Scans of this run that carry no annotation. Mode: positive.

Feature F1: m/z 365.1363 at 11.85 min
365.1359/100
347.0933/5
243.0955/5

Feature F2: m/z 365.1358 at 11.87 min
365.1354/100
243.1019/9
105.0323/5
305.0840/5

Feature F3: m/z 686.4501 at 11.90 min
686.4496/100
337.1059/10
365.1069/4
452.2856/4
683.4359/4
533.3290/4
671.4493/4
475.2950/3
510.3258/3
671.7845/3
684.4461/3
671.1160/3
481.3138/3
135.0002/3

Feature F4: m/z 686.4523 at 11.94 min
686.4522/100
671.1092/6
533.3314/6
417.2466/6
683.4406/5
394.2443/4
475.2901/4
452.2928/4
671.7736/4
423.2607/3
670.7827/3
117.0899/3

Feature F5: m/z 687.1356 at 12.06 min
687.1354/100
685.4419/19
337.0999/6
135.0045/6
365.1105/5
679.4919/4
409.2617/3

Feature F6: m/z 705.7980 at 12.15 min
365.1365/100
705.7992/97
366.1338/11
337.1043/11
690.4671/7
690.7950/7
158.9639/7
135.0052/6
423.7693/6
481.3121/6
649.4093/6
287.1819/6
417.2473/6
690.1160/5

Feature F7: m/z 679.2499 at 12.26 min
365.1359/100
337.1042/59
366.1387/29
338.1085/12
367.1418/5
677.4046/4
365.0784/4
158.9662/3
135.0048/2
243.0948/2

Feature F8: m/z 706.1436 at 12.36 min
706.1461/100
365.1359/87
366.1400/14
337.1026/13
132.9861/6
158.9649/4

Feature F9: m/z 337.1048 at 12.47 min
337.1039/100
135.0013/11

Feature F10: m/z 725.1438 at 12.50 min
725.1463/100
685.4247/10
365.1046/7
135.0013/6
709.8014/6
710.1508/5
686.4377/5
706.4525/5

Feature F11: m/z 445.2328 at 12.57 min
443.3353/100
445.2306/20
443.2935/8
389.1734/7
215.0472/5

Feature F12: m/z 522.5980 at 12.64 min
522.5974/100
270.3126/3

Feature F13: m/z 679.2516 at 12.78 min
365.1361/100
337.1043/61
366.1391/25
338.1082/12
677.4070/5
337.0560/3
158.9650/3
243.0990/3
226.9478/3

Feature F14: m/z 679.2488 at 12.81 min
365.1360/100
337.1055/55
366.1384/21
338.1086/10
226.9496/3
677.4036/3
135.0028/2
367.1378/2
158.9665/2
339.1085/2
132.9881/2
677.4828/2

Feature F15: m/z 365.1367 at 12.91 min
365.1351/100
90.9776/11
158.9661/5
162.0505/5
226.9436/3

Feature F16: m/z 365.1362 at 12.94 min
365.1361/100
90.9782/13
158.9637/10
226.9548/5
243.1013/4

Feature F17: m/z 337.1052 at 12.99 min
337.1047/100
135.0027/16
203.0520/5

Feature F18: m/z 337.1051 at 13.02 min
337.1051/100
135.0044/11
335.1852/3

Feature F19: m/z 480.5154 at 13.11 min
480.5138/100
365.1060/15
256.2663/8
228.2303/3

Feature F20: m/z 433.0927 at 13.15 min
365.1053/100
158.9640/63
90.9778/49
226.9524/36
184.8876/21
366.1126/12
185.8898/4
267.0416/4
252.8733/4

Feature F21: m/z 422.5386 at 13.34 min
149.0127/100
131.0020/93
167.0229/58
250.9436/16

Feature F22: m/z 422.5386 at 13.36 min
131.0023/100
149.0132/90
167.0207/48
393.9642/17
413.9718/14
112.9914/13
180.9872/12
152.9989/11

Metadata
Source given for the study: food fermentation metagenome
Acquired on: maXis
Preparation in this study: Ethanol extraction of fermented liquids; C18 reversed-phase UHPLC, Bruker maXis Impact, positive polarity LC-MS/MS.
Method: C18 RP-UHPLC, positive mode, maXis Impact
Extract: ethanol
Data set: GFOP - Food - Plate3 fermentedLQ
Accession: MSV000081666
